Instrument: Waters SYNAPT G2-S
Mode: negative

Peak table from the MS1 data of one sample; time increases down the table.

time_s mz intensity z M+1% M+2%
671 294.955 4.4e3 - - -
671 368.226 4.3e3 - - -
674 355.157 2.1e5 1 30 -
674 181.002 2.2e4 - - -
674 263.877 1.5e4 - - -
674 320.996 1.4e4 - - -
674 236.958 1.2e4 - - -
674 415.054 1.0e4 - - -
674 174.990 9.7e3 - - -
674 241.052 8.3e3 - - -
674 242.991 7.5e3 - - -
674 196.025 7.3e3 - - -
674 493.107 6.4e3 - - -
674 290.969 6.2e3 - - -
674 276.046 6.1e3 - - -
674 330.170 5.8e3 - - -
674 137.026 5.3e3 - - -
674 707.083 5.1e3 - - -
674 270.893 4.6e3 - - -
674 159.939 4.4e3 - - -
676 457.225 2.3e5 - - -
676 208.013 7.2e4 1 12 44
676 383.187 5.6e4 - - -
676 370.174 4.8e4 - - -
676 165.978 3.0e4 - - -
676 141.923 2.8e4 - - -
676 173.994 1.3e4 - - -
676 299.016 8.8e3 - - -
676 203.931 7.4e3 - - -
676 233.974 6.1e3 - - -
676 254.990 5.9e3 - - -
676 128.928 4.9e3 - - -
676 170.939 4.5e3 - - -
678 305.177 1.7e4 - - -
678 252.975 6.3e3 - - -
678 216.009 5.0e3 - - -
678 387.022 4.6e3 - - -
678 231.102 4.4e3 - - -
680 218.003 6.8e3 - - -
680 250.146 6.0e3 - - -
680 180.972 4.4e3 - - -
682 282.992 1.2e4 - - -
682 349.207 6.7e3 - - -
684 465.060 6.1e3 - - -
684 288.009 5.0e3 - - -
684 330.894 3.8e3 - - -
686 375.180 4.3e3 - - -
688 362.992 6.7e3 - - -
688 138.020 6.4e3 - - -
688 176.051 3.4e3 - - -
690 299.148 9.3e3 - - -
690 220.019 8.5e3 - - -
690 231.980 8.0e3 - - -
690 534.993 4.1e3 - - -
690 316.943 3.7e3 - - -
692 579.063 1.0e4 - - -
692 289.986 6.6e3 - - -
692 349.198 5.0e3 - - -
692 393.169 4.9e3 - - -
692 465.302 4.7e3 - - -
692 258.003 4.5e3 - - -
692 242.987 4.5e3 - - -
695 337.200 1.8e5 1 18 -
695 236.958 6.2e3 - - -
695 213.999 5.9e3 - - -
695 364.094 5.4e3 - - -
695 495.048 5.2e3 - - -
695 217.023 5.1e3 - - -
695 304.982 5.0e3 - - -
695 469.043 4.5e3 - - -
695 175.028 3.8e3 - - -
695 228.045 3.8e3 - - -
695 211.037 3.7e3 - - -
695 228.942 3.5e3 - - -
697 383.188 6.1e5 1 31 -
697 283.263 3.8e4 - - -
697 233.024 2.1e4 - - -
697 247.027 1.2e4 - - -
697 409.191 1.1e4 - - -
697 479.076 9.5e3 - - -
697 209.013 9.4e3 - - -
697 493.120 6.6e3 - - -
697 433.184 5.0e3 - - -
697 306.983 4.5e3 - - -
697 234.975 4.4e3 - - -
697 231.106 4.4e3 - - -
697 294.088 4.2e3 - - -
697 376.981 4.1e3 - - -
697 164.036 4.1e3 - - -
697 365.139 4.1e3 - - -
697 181.073 3.9e3 - - -
697 187.069 3.3e3 - - -
699 607.092 1.1e4 - - -
699 221.005 8.0e3 - - -
699 351.041 6.9e3 - - -
699 280.982 6.4e3 - - -
699 301.045 6.1e3 - - -
699 286.857 4.5e3 - - -
699 272.934 4.1e3 - - -
699 347.009 3.6e3 - - -
699 166.056 3.2e3 - - -
699 155.014 2.8e3 - - -
701 287.030 7.3e3 - - -
701 250.143 5.0e3 - - -
701 338.001 5.0e3 - - -
701 236.998 4.4e3 - - -
701 342.005 4.3e3 - - -
701 257.117 4.1e3 - - -
701 180.969 3.9e3 - - -
701 182.045 3.4e3 - - -
701 424.980 3.0e3 - - -
703 328.171 6.3e3 - - -
703 238.821 5.9e3 - - -
703 431.036 5.6e3 - - -
703 310.105 5.0e3 - - -
703 208.073 5.0e3 - - -
703 257.039 4.7e3 - - -
703 294.179 3.8e3 - - -
703 349.204 3.7e3 - - -
703 167.034 3.5e3 - - -
703 182.005 3.0e3 - - -
705 582.981 1.4e4 - - -
705 223.098 5.9e3 - - -
705 255.229 4.5e3 - - -
705 255.105 4.4e3 - - -
707 231.982 6.0e3 - - -
707 211.010 4.8e3 - - -
707 176.051 3.6e3 - - -
709 445.022 8.5e3 - - -
709 351.214 8.0e3 - - -
709 308.994 5.1e3 - - -
709 405.188 3.6e3 - - -
709 391.246 2.8e3 - - -
709 330.898 2.6e3 - - -
709 186.113 2.4e3 - - -
711 267.012 5.9e3 - - -
711 328.897 5.0e3 - - -
711 239.010 4.6e3 - - -
711 327.050 3.9e3 - - -
711 363.221 3.6e3 - - -
711 152.037 3.1e3 - - -
713 197.026 6.7e3 - - -
713 303.001 6.2e3 - - -
713 196.024 4.7e3 - - -
713 137.032 4.6e3 - - -
713 352.025 4.3e3 - - -
713 254.917 3.7e3 - - -
713 569.023 3.2e3 - - -
713 146.935 3.2e3 - - -
713 328.185 3.2e3 - - -
713 139.002 2.6e3 - - -
713 480.984 2.5e3 - - -
713 135.894 2.3e3 - - -
716 365.072 8.1e3 - - -
716 465.050 6.7e3 - - -
716 359.070 4.2e3 - - -
716 359.145 4.2e3 - - -
716 295.088 4.1e3 - - -
716 492.983 3.8e3 - - -
716 278.088 3.4e3 - - -
716 253.087 3.4e3 - - -
716 331.041 3.3e3 - - -
716 217.036 2.7e3 - - -
716 336.228 2.4e3 - - -
718 326.038 7.7e3 - - -
718 273.008 5.8e3 - - -
718 324.027 5.8e3 - - -
718 494.039 4.9e3 - - -
718 173.083 4.2e3 - - -
718 395.249 3.4e3 - - -
718 260.914 3.2e3 - - -
720 239.062 8.1e3 - - -
720 607.085 7.0e3 - - -
720 276.042 5.3e3 - - -
720 409.068 5.1e3 - - -
720 395.068 4.8e3 - - -
720 356.157 2.7e3 - - -
722 328.903 5.7e3 - - -
722 245.012 5.5e3 - - -
722 184.015 5.2e3 - - -
722 417.005 3.4e3 - - -
722 257.122 2.8e3 - - -
722 122.032 2.4e3 - - -
724 166.993 7.5e3 - - -
724 197.024 6.7e3 - - -
724 186.928 6.1e3 - - -
724 280.981 5.6e3 - - -
724 165.039 3.6e3 - - -
724 344.871 2.7e3 - - -
726 203.012 5.5e3 - - -
726 257.043 3.3e3 - - -
726 321.127 3.0e3 - - -
726 259.025 2.2e3 - - -
728 479.065 7.2e3 - - -
728 192.985 5.0e3 - - -
728 242.985 4.9e3 - - -
728 223.999 4.3e3 - - -
728 415.059 4.2e3 - - -
728 342.007 4.0e3 - - -
728 245.079 3.6e3 - - -
730 218.990 6.5e3 - - -
730 203.929 6.3e3 - - -
730 174.990 4.9e3 - - -
730 373.009 3.8e3 - - -
730 249.032 2.8e3 - - -
730 541.121 2.0e3 - - -
732 315.169 4.1e3 - - -
734 748.520 5.7e3 1 53 -
734 288.007 4.2e3 - - -
734 507.106 3.7e3 - - -
734 243.963 3.6e3 - - -
734 432.270 2.3e3 - - -
734 195.998 2.1e3 - - -
737 162.033 7.1e3 - - -
737 306.996 6.9e3 - - -
737 289.069 5.4e3 - - -
737 258.010 5.1e3 - - -
737 862.580 4.7e3 - - -
737 303.004 4.2e3 - - -
737 216.008 4.1e3 - - -
737 395.071 2.9e3 - - -
737 156.946 2.7e3 - - -
739 836.570 1.5e4 1 56 -
739 267.003 9.3e3 - - -
739 330.975 5.8e3 - - -
739 173.926 4.8e3 - - -
739 291.065 4.3e3 - - -
739 494.035 3.9e3 - - -
739 176.048 3.6e3 - - -
739 387.004 2.6e3 - - -
739 178.991 2.5e3 - - -
739 418.963 2.1e3 - - -
741 185.023 4.7e3 - - -
741 346.988 4.1e3 - - -
741 238.992 3.2e3 - - -
741 142.995 2.1e3 - - -
743 776.547 7.4e3 1 55 -
743 479.052 6.1e3 - - -
743 257.119 4.0e3 - - -
743 258.996 3.8e3 - - -
743 234.034 3.0e3 - - -
743 569.011 2.6e3 - - -
745 269.054 4.9e3 - - -
745 147.063 2.2e3 - - -
747 395.125 6.5e3 - - -
747 192.987 6.1e3 - - -
747 137.028 5.2e3 - - -
747 261.007 4.1e3 - - -
747 362.981 3.4e3 - - -
747 209.078 3.0e3 - - -
747 344.975 2.9e3 - - -
747 175.058 2.8e3 - - -
749 252.978 7.6e3 - - -
749 174.992 5.0e3 - - -
749 352.019 5.0e3 - - -
749 268.999 4.2e3 - - -
749 151.038 4.1e3 - - -
749 201.038 3.5e3 - - -
749 139.003 2.7e3 - - -
751 408.055 4.7e3 - - -
751 243.025 4.4e3 - - -
751 579.058 4.2e3 - - -
751 255.098 3.6e3 - - -
751 256.994 3.1e3 - - -
751 261.075 2.7e3 - - -
753 196.022 6.3e3 - - -
753 381.169 4.2e3 - - -
753 397.162 3.9e3 - - -
753 356.976 3.8e3 - - -
753 345.053 2.8e3 - - -
755 173.025 7.2e3 - - -
755 231.979 6.4e3 - - -
755 176.049 4.6e3 - - -
755 336.223 3.0e3 - - -
755 148.052 2.6e3 - - -
755 838.566 2.6e3 - - -
755 312.836 2.2e3 - - -
758 507.103 4.5e3 - - -
758 404.064 4.5e3 - - -
758 451.042 4.3e3 - - -
758 211.002 3.4e3 - - -
758 134.862 3.2e3 - - -
758 240.996 2.8e3 - - -
760 342.982 7.9e3 - - -
760 401.037 5.3e3 - - -
760 289.072 4.4e3 - - -
760 292.001 4.2e3 - - -
760 381.233 3.8e3 - - -
760 114.931 3.8e3 - - -
760 272.935 3.6e3 - - -
760 294.952 2.9e3 - - -
760 304.968 2.4e3 - - -
762 198.019 8.2e3 - - -
762 493.106 5.6e3 - - -
762 342.001 4.8e3 - - -
762 174.997 4.1e3 - - -
762 316.947 3.2e3 - - -
762 409.184 2.8e3 - - -
764 230.990 8.1e3 - - -
764 266.999 7.8e3 - - -
764 244.974 5.6e3 - - -
764 262.030 4.5e3 - - -
764 225.010 4.3e3 - - -
764 262.980 3.4e3 - - -
766 270.994 6.2e3 - - -
766 330.979 5.7e3 - - -
766 299.028 4.5e3 - - -
766 301.057 4.0e3 - - -
766 582.982 3.9e3 - - -
766 233.155 3.9e3 - - -
766 495.034 3.4e3 - - -
766 213.051 3.2e3 - - -
766 167.036 2.6e3 - - -
766 180.035 2.6e3 - - -
766 166.015 2.3e3 - - -
768 292.990 8.1e3 - - -
768 208.069 5.3e3 - - -
768 299.135 5.1e3 - - -
768 284.117 4.4e3 - - -
768 257.041 3.5e3 - - -
768 174.032 2.3e3 - - -
768 135.029 2.2e3 - - -
768 206.988 2.1e3 - - -
770 218.995 7.8e3 - - -
770 229.021 3.9e3 - - -
770 344.990 3.4e3 - - -
770 177.042 2.9e3 - - -
770 418.973 2.4e3 - - -
772 179.002 6.1e3 - - -
772 247.027 6.1e3 - - -
772 381.163 4.8e3 - - -
772 201.037 4.3e3 - - -
772 220.176 3.3e3 - - -
772 577.069 3.2e3 - - -
772 328.183 2.6e3 - - -
772 185.961 2.3e3 - - -
774 196.985 9.1e3 - - -
774 195.048 5.5e3 - - -
774 265.874 5.5e3 - - -
774 152.035 2.5e3 - - -
774 232.934 2.4e3 - - -
776 197.024 6.9e3 - - -
776 236.958 6.8e3 - - -
776 192.987 5.4e3 - - -
776 218.096 5.3e3 - - -
776 233.969 4.5e3 - - -
776 385.002 3.6e3 - - -
776 188.945 3.3e3 - - -
776 328.900 2.9e3 - - -
776 207.064 2.3e3 - - -
776 181.071 2.3e3 - - -
776 838.583 2.2e3 - - -
779 242.027 1.1e4 - - -
779 166.990 7.1e3 - - -
779 351.037 6.9e3 - - -
779 276.045 5.7e3 - - -
779 306.992 4.9e3 - - -
779 287.032 4.6e3 - - -
779 192.927 3.8e3 - - -
779 424.163 2.4e3 - - -
781 351.216 7.6e3 - - -
781 187.002 6.4e3 - - -
781 303.197 6.0e3 - - -
781 299.024 5.2e3 - - -
781 356.979 3.9e3 - - -
781 353.139 3.3e3 - - -
781 288.004 3.0e3 - - -
781 165.016 2.3e3 - - -
783 262.011 6.9e3 - - -
783 195.055 5.0e3 - - -
783 395.248 4.1e3 - - -
783 362.987 4.0e3 - - -
783 182.042 2.4e3 - - -
783 167.974 1.9e3 - - -
785 252.977 7.7e3 - - -
785 196.020 5.1e3 - - -
785 269.060 3.6e3 - - -
785 579.054 3.1e3 - - -
785 179.035 3.0e3 - - -
785 182.007 2.7e3 - - -
785 171.003 2.6e3 - - -
787 224.002 5.6e3 - - -
787 273.007 5.5e3 - - -
787 194.905 5.3e3 - - -
787 361.053 4.3e3 - - -
787 381.233 4.1e3 - - -
787 296.966 4.0e3 - - -
787 254.913 3.0e3 - - -
787 314.997 2.9e3 - - -
789 233.006 7.2e3 - - -
789 250.140 5.5e3 - - -
789 232.035 5.1e3 - - -
789 287.027 5.1e3 - - -
789 178.049 4.6e3 - - -
789 244.967 3.8e3 - - -
789 173.081 3.0e3 - - -
789 167.041 3.0e3 - - -
791 197.020 7.8e3 - - -
791 326.039 5.7e3 - - -
791 310.099 3.8e3 - - -
